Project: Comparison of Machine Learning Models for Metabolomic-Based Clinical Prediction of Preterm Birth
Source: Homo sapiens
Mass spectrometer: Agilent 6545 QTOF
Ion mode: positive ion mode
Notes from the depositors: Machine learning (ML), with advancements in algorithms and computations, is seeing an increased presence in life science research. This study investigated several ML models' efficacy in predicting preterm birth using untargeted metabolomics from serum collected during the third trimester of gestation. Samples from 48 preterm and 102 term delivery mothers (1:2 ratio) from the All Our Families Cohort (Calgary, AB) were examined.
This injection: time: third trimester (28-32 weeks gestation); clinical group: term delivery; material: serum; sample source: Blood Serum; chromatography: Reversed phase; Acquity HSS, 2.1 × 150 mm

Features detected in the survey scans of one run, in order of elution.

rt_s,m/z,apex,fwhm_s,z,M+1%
635,737.500,6.3e3,10,1,32
635,581.366,3.5e3,3,1,30
635,576.408,1.7e3,3,1,34
635,313.212,1.2e3,7,-,-
635,495.306,1.3e3,13,-,-
636,537.338,4.1e3,3,1,27
636,495.641,9.5e2,13,-,-
636,532.383,1.6e3,3,1,36
636,315.228,8.6e2,5,-,-
637,590.903,9.0e2,15,-,-
637,592.880,4.1e3,13,-,-
637,480.631,1.2e3,14,-,-
638,493.312,5.3e3,4,1,28
638,589.900,4.2e3,13,2,68
638,488.356,9.2e2,3,-,-
638,475.806,4.9e3,11,-,-
638,361.233,2.1e3,4,1,22
638,709.451,1.4e3,13,1,41
638,707.474,8.5e2,13,-,-
639,449.286,4.4e3,4,1,24
639,405.260,3.1e3,4,1,22
639,317.208,1.7e3,4,1,20
639,335.182,8.8e2,4,-,-
639,464.311,2.7e3,7,-,-
639,399.198,2.1e3,4,1,27
639,480.965,1.1e3,10,-,-
639,478.979,9.9e2,13,3,78
639,472.827,6.0e3,12,1,14
639,236.164,4.2e3,3,1,14
639,927.620,1.1e3,11,1,50
640,277.179,5.1e3,3,1,16
640,399.249,3.6e3,3,1,15
640,199.093,1.3e3,4,-,-
640,706.973,1.1e3,13,-,-
640,709.953,9.9e2,14,-,-
640,178.580,2.7e3,4,2,23
640,262.143,1.7e3,4,-,-
640,69.994,4.9e3,107,-,-
640,473.328,3.1e3,12,-,-
641,365.134,2.4e3,9,-,-
642,571.367,1.4e3,15,-,-
642,283.223,1.8e3,7,1,15
642,684.960,1.7e3,12,2,61
642,694.477,1.6e3,10,-,-
642,559.372,9.6e2,13,-,-
643,688.518,1.2e3,10,1,41
643,570.866,4.6e3,12,-,-
643,465.280,1.1e3,3,-,-
643,465.955,1.0e3,13,3,94
643,693.474,5.4e3,10,-,-
643,567.887,5.2e3,12,2,54
643,311.197,2.1e3,6,-,-
643,371.275,1.2e3,16,-,-
643,503.352,1.0e3,8,1,31
643,544.004,8.8e2,12,-,-
643,510.353,8.2e2,5,-,-
644,687.437,1.8e3,15,2,77
644,565.409,9.6e2,11,2,58
645,70.991,2.0e3,107,-,-
646,450.814,4.3e3,12,-,-
646,508.374,1.7e3,6,1,30
647,453.793,3.6e3,12,2,32
647,883.594,1.8e3,10,-,-
647,91.007,1.2e3,116,-,-
647,354.262,8.5e2,4,-,-
647,442.300,8.4e2,13,-,-
647,326.231,8.2e2,4,-,-
648,451.315,2.0e3,12,2,30
648,568.352,1.1e3,5,-,-
648,465.244,1.0e3,4,-,-
648,529.329,8.6e2,13,-,-
648,665.425,2.8e3,13,2,67
648,233.189,8.8e2,5,-,-
648,662.947,2.2e3,13,2,63
648,335.124,8.2e2,3,-,-
649,281.171,1.7e3,5,-,-
649,546.877,1.0e3,13,-,-
649,543.396,8.8e2,12,-,-
649,567.348,3.4e3,5,-,-
650,545.874,5.2e3,12,-,-
650,549.355,1.5e3,12,-,-
651,295.166,1.1e3,4,-,-
651,546.375,3.2e3,12,-,-
651,140.951,1.5e3,67,-,-
651,537.360,9.6e2,13,-,-
652,409.197,2.4e3,4,1,20
652,514.653,9.2e2,14,3,77
653,431.278,5.1e3,12,2,49
653,379.186,5.1e3,3,1,18
653,428.800,2.7e3,12,2,45
654,643.412,3.8e3,13,1,29
654,649.447,2.9e3,9,1,30
654,513.001,8.4e2,14,-,-
654,641.435,1.7e3,13,2,42
654,611.374,1.5e3,7,1,34
654,389.264,8.7e2,8,-,-
655,140.067,1.7e3,4,-,-
655,269.246,1.1e3,4,-,-
655,354.263,8.4e2,3,-,-
655,567.348,3.4e3,3,-,-
655,643.913,2.3e3,15,2,49
655,490.335,2.1e3,3,1,33
655,331.223,1.2e3,5,-,-
655,695.396,4.6e3,2,1,32
655,839.568,2.2e3,10,1,43
655,517.273,1.6e3,2,1,23
655,329.207,9.9e2,4,-,-
655,309.204,9.1e2,3,-,-
655,644.492,8.7e2,9,1,35
655,518.367,8.7e2,3,-,-
656,339.156,3.8e3,4,1,18
656,343.222,8.6e2,5,-,-
656,640.934,2.6e3,14,-,-
656,369.127,1.9e3,2,-,-
656,319.223,1.3e3,8,-,-
656,834.612,9.1e2,10,-,-
656,465.244,1.8e3,4,1,22
657,515.346,9.8e2,12,-,-
657,579.291,5.9e3,4,1,25
657,523.861,4.6e3,13,1,21
657,527.341,1.5e3,12,-,-
658,409.197,1.9e3,6,1,28
658,411.092,9.2e2,3,1,39
658,205.085,8.9e2,5,-,-
658,324.216,2.5e3,5,1,25
659,524.363,2.6e3,13,-,-
660,621.399,4.2e3,13,2,62
660,499.978,9.5e2,12,-,-
661,315.228,1.6e3,9,-,-
661,618.921,2.9e3,13,2,66
661,201.975,9.1e2,86,-,-
661,591.404,8.6e2,4,-,-
661,498.326,9.6e2,13,3,68
662,379.186,5.5e3,5,1,24
662,309.205,1.6e3,4,-,-
662,354.262,1.5e3,4,1,21
663,353.207,1.7e3,4,1,27
663,547.377,1.4e3,5,1,30
663,409.265,2.7e3,12,-,-
663,795.542,2.3e3,11,1,38
663,502.349,2.4e3,12,-,-
663,790.586,8.9e2,11,1,39
664,349.176,6.1e3,4,1,17
664,716.458,9.8e2,14,2,68
664,409.767,1.2e3,11,-,-
665,503.353,2.1e3,4,-,-
665,605.421,1.4e3,9,-,-
665,406.787,8.6e2,8,-,-
665,501.848,4.5e3,11,1,18
665,327.229,2.6e3,4,-,-
665,331.222,1.4e3,5,-,-
665,498.398,9.6e2,4,1,26
665,596.908,3.2e3,13,-,-
665,485.304,1.1e3,11,-,-
666,459.327,3.4e3,4,1,24
666,485.637,8.3e2,12,-,-
667,597.409,2.0e3,14,-,-
667,599.386,4.4e3,13,2,68
667,415.302,5.2e3,4,1,22
667,297.239,1.2e3,11,-,-
667,166.070,9.8e2,3,-,-
668,186.583,2.1e3,4,2,21
669,600.389,1.1e3,13,-,-
669,694.445,1.3e3,15,1,37
670,691.968,1.1e3,13,-,-
671,480.336,1.8e3,13,-,-
672,361.176,1.4e3,6,-,-
672,578.375,9.9e2,13,2,36
672,694.947,9.4e2,15,-,-
672,482.313,5.6e3,11,2,44
673,751.516,2.2e3,10,-,-
673,479.835,3.4e3,12,1,17
673,575.396,2.0e3,14,2,35
674,545.306,9.1e2,4,1,36
674,577.372,4.6e3,13,-,-
674,581.364,4.1e3,3,1,28
675,535.322,8.4e2,4,1,39
675,577.874,2.5e3,14,1,13
676,574.895,3.2e3,12,-,-
676,182.961,9.7e2,93,-,-
676,669.955,1.3e3,13,1,34
676,157.083,1.2e3,82,-,-
677,672.934,1.2e3,14,2,41
677,349.176,8.6e2,5,-,-
678,672.432,1.7e3,13,-,-
678,479.260,1.3e3,7,-,-
678,391.186,8.5e2,16,-,-
678,211.111,9.4e2,4,-,-
679,753.437,2.0e3,3,1,35
679,439.187,1.8e3,4,1,29
679,670.457,9.9e2,13,-,-
679,595.343,9.1e2,3,-,-
680,375.249,1.0e3,5,-,-
680,532.381,8.3e2,5,1,38
680,509.307,4.8e3,7,1,23
680,457.821,2.2e3,11,1,17
680,409.255,1.2e3,7,1,26
680,504.347,9.5e2,3,-,-
681,321.239,1.6e3,5,1,29
681,361.176,1.3e3,8,1,27
681,458.323,1.0e3,13,2,37
682,552.882,3.1e3,13,2,56
682,555.360,3.9e3,12,2,59
682,460.299,3.1e3,12,2,57
682,505.348,1.8e3,4,1,25
683,650.420,2.1e3,14,2,62
683,524.369,1.9e3,7,-,-
683,648.443,1.2e3,14,-,-
683,693.473,8.6e2,5,1,49
684,647.942,1.5e3,14,1,34
684,707.489,1.2e3,10,-,-
685,649.447,1.3e3,7,-,-
685,271.165,8.6e2,4,-,-
686,503.332,8.4e2,12,-,-
686,644.492,8.5e2,6,1,41
686,315.228,9.3e2,9,-,-
687,479.260,5.3e3,4,1,22
687,313.213,5.3e3,4,1,18
687,600.466,1.2e3,6,1,32
688,327.228,1.7e3,4,-,-
688,533.346,3.5e3,13,-,-
689,723.427,1.9e3,5,1,40
689,605.421,1.7e3,6,-,-
690,556.440,1.4e3,6,1,30
690,530.869,2.4e3,13,2,69
690,533.848,2.0e3,13,-,-
690,625.929,1.6e3,14,2,67
690,561.396,2.1e3,6,1,35
690,628.407,1.8e3,14,2,68
690,435.808,1.0e3,11,2,54
691,325.213,2.4e3,5,-,-
691,303.230,1.0e3,5,1,33
692,438.286,1.8e3,12,-,-
692,517.369,2.0e3,6,1,29
692,743.395,1.5e3,3,1,42
692,512.414,1.4e3,6,1,25
693,233.189,2.0e3,4,-,-
694,473.343,1.8e3,6,-,-
696,512.502,3.6e3,6,1,35
696,429.317,1.6e3,6,-,-
696,385.291,8.4e2,7,-,-
696,606.393,2.0e3,13,2,66
697,146.980,6.4e3,113,1,4
697,223.988,1.1e3,97,-,-
698,508.856,2.0e3,12,-,-
698,603.915,1.6e3,15,-,-
700,511.333,2.9e3,13,2,48
701,103.955,3.8e3,116,-,-
701,228.232,4.0e3,4,1,14
701,604.417,9.7e2,16,-,-
702,509.356,1.2e3,13,-,-
703,544.382,1.2e3,3,1,38
703,549.338,6.2e3,3,1,23
703,433.290,1.3e3,4,1,30
704,493.276,6.6e3,3,1,22
705,523.322,9.2e2,4,1,49
706,315.228,1.9e3,4,1,21
706,584.380,1.5e3,13,-,-
706,429.317,1.0e3,4,-,-
706,297.239,2.5e3,4,1,17
706,341.265,1.8e3,4,1,24
706,581.902,1.4e3,14,2,70
706,385.290,1.2e3,3,-,-
707,486.842,1.3e3,12,-,-
707,489.320,1.6e3,12,-,-
707,584.882,1.1e3,12,2,40
707,199.169,2.9e3,4,-,-
707,481.348,2.8e3,3,1,23
707,111.116,2.0e3,4,-,-
709,489.822,9.8e2,11,-,-
710,313.233,1.5e3,4,1,24
710,425.361,1.1e3,3,-,-
710,781.469,3.9e3,3,1,34
711,465.354,1.7e3,4,1,26
713,562.367,1.6e3,13,2,53
714,118.122,1.5e3,125,-,-
714,559.889,1.2e3,12,1,34
715,466.533,3.0e3,7,1,33
715,609.395,1.8e3,3,1,35
715,433.291,8.3e2,4,-,-
715,507.364,2.4e3,5,1,29
715,479.368,1.2e3,3,1,32
715,347.194,2.0e3,3,1,18
715,563.356,1.6e3,3,1,35
715,341.206,1.1e3,3,-,-
715,509.378,1.0e3,3,1,27
716,335.150,6.3e3,4,1,16
716,487.339,2.8e3,3,-,-
716,279.231,1.9e3,4,1,17
716,531.364,1.5e3,4,1,31
716,475.301,1.5e3,3,1,29
716,437.263,8.7e2,3,-,-
716,709.411,2.1e3,4,1,32
716,473.285,1.6e3,4,1,27
717,549.338,1.1e3,4,1,40
717,560.392,1.0e3,10,-,-
718,467.307,9.0e2,9,2,47
718,512.429,1.5e3,5,1,28
719,540.533,4.9e3,5,1,31
719,467.371,2.0e3,6,1,30
719,311.254,2.7e3,18,-,-
719,540.354,9.3e2,14,-,-
719,663.462,9.2e2,7,1,40
720,355.280,1.9e3,9,1,23
720,421.255,1.4e3,4,1,19
721,619.437,1.4e3,7,1,38
722,751.458,2.1e3,4,1,38
722,498.377,1.0e3,4,1,40
722,511.335,3.9e3,3,1,23
722,470.346,1.7e3,3,1,27
722,497.283,1.7e3,4,1,28
722,532.369,1.3e3,3,-,-
722,614.481,1.2e3,7,1,32
722,477.352,9.7e2,6,-,-
722,487.397,9.5e2,3,-,-
722,533.317,9.3e2,4,-,-
722,432.330,4.3e3,3,1,30
722,463.338,2.2e3,4,1,27
722,513.352,1.8e3,5,1,26
722,485.320,1.7e3,5,1,25
722,90.976,1.5e3,4,-,-
722,397.293,1.4e3,4,1,25
722,553.344,1.2e3,6,1,32
722,535.326,9.0e2,8,-,-
723,460.362,3.8e3,4,1,24
723,226.951,3.0e3,3,-,-
723,491.368,2.7e3,5,1,25
723,326.161,1.2e3,5,-,-
723,257.174,1.1e3,4,-,-
723,487.339,3.4e3,5,1,23
723,415.304,3.3e3,3,1,27
723,527.255,1.9e3,3,1,26
723,557.379,1.5e3,5,1,42
723,421.109,1.1e3,3,-,-
723,505.348,1.0e3,5,-,-
723,533.380,4.2e3,5,1,28
723,461.322,2.9e3,5,1,25
723,575.410,2.0e3,6,1,36
723,555.362,1.4e3,5,1,43
723,483.304,1.0e3,5,1,33
724,537.339,3.0e3,4,1,31
724,570.455,1.4e3,7,1,33
724,529.347,1.3e3,5,-,-
724,507.364,4.7e3,4,1,24
724,795.484,3.1e3,5,1,40
724,535.395,2.0e3,4,1,29
724,485.110,1.9e3,3,1,38
725,497.319,9.7e2,6,1,32
725,475.337,3.3e3,6,1,24
726,526.429,1.4e3,7,1,33
726,502.336,1.1e3,5,-,-
726,435.306,9.8e2,6,-,-
726,507.292,6.0e3,5,1,23
726,531.367,5.2e3,7,1,26
726,493.348,1.4e3,4,1,29
727,487.356,2.2e3,6,1,29
727,559.395,1.5e3,8,-,-
727,482.403,1.1e3,7,1,28
727,530.366,1.0e3,5,-,-
728,123.091,2.7e3,259,-,-
728,537.876,9.1e2,14,-,-
728,443.332,1.9e3,7,1,23
729,399.306,1.1e3,7,-,-
730,122.096,1.3e3,28,-,-
731,105.954,1.7e3,25,-,-
732,723.428,8.7e2,5,-,-
732,541.311,8.5e2,4,-,-
732,329.246,3.7e3,3,1,21
733,124.087,1.9e3,49,-,-
733,586.429,9.4e2,6,-,-
733,453.153,9.5e2,4,-,-
734,373.210,5.8e3,5,1,23
734,563.354,6.5e3,4,1,26
734,475.338,1.5e3,7,1,28
734,487.397,9.0e2,5,1,37
735,585.336,1.5e3,3,1,36
735,477.353,8.4e2,6,-,-
735,441.199,1.5e3,5,1,25
735,553.343,9.0e2,5,-,-
735,531.363,2.5e3,6,1,27
735,515.369,2.1e3,8,1,45
736,483.303,1.1e3,3,-,-
736,535.396,5.1e3,3,-,-
736,313.146,1.1e3,6,-,-
737,311.150,3.3e3,6,-,-
737,481.348,1.8e3,3,1,29
737,520.579,1.1e3,11,1,41
738,379.138,1.4e3,6,-,-
739,462.321,1.3e3,5,-,-
739,91.504,3.7e3,139,-,-
739,490.353,2.8e3,5,-,-
739,467.275,2.3e3,4,1,29
739,115.963,1.2e3,21,-,-
739,508.579,1.1e3,10,1,38
740,804.544,1.2e3,3,1,46
740,832.575,1.1e3,3,1,55
741,365.160,9.4e2,5,-,-
742,487.338,3.1e3,12,-,-
742,305.246,5.2e3,3,1,16
742,349.210,2.0e3,4,1,22
